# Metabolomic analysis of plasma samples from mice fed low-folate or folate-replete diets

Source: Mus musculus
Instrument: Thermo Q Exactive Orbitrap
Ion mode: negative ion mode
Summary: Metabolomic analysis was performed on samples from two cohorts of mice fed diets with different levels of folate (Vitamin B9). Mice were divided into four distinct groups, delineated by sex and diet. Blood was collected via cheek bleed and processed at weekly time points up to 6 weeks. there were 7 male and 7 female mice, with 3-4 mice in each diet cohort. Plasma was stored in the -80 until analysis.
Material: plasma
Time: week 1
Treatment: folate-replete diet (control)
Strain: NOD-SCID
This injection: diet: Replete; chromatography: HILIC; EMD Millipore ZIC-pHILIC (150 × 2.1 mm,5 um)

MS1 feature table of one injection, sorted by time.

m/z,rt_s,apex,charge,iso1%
224.032,405,4.9e4,-,-
250.145,405,4.7e4,-,-
264.060,405,4.3e4,-,-
219.172,405,3.8e4,-,-
411.116,405,3.7e4,-,-
294.766,406,4.7e5,-,-
303.120,406,4.5e5,-,-
376.935,406,1.3e5,-,-
124.986,406,1.1e5,-,-
147.050,406,7.2e4,-,-
163.008,406,5.5e4,-,-
465.305,407,2.2e5,-,-
124.986,407,1.8e5,-,-
300.987,407,1.8e5,-,-
79.957,407,1.6e5,-,-
367.152,407,1.4e5,1,26
289.017,407,7.5e4,-,-
159.078,407,7.0e4,-,-
314.729,407,6.4e4,-,-
312.113,407,6.2e4,-,-
404.980,407,5.0e4,-,-
134.028,407,4.8e4,-,-
125.024,407,4.6e4,-,-
327.002,407,4.1e4,-,-
310.734,407,4.0e4,-,-
346.082,407,4.0e4,-,-
378.964,407,3.8e4,-,-
345.013,408,3.1e5,-,-
292.768,408,2.9e5,-,-
124.995,408,1.4e5,-,-
163.067,408,1.2e5,-,-
308.078,408,1.2e5,-,-
290.093,408,1.1e5,-,-
202.969,408,1.0e5,-,-
303.766,408,9.2e4,-,-
222.013,408,9.1e4,-,-
383.699,408,9.0e4,-,-
223.083,408,8.5e4,-,-
124.953,408,7.7e4,-,-
203.068,408,7.5e4,-,-
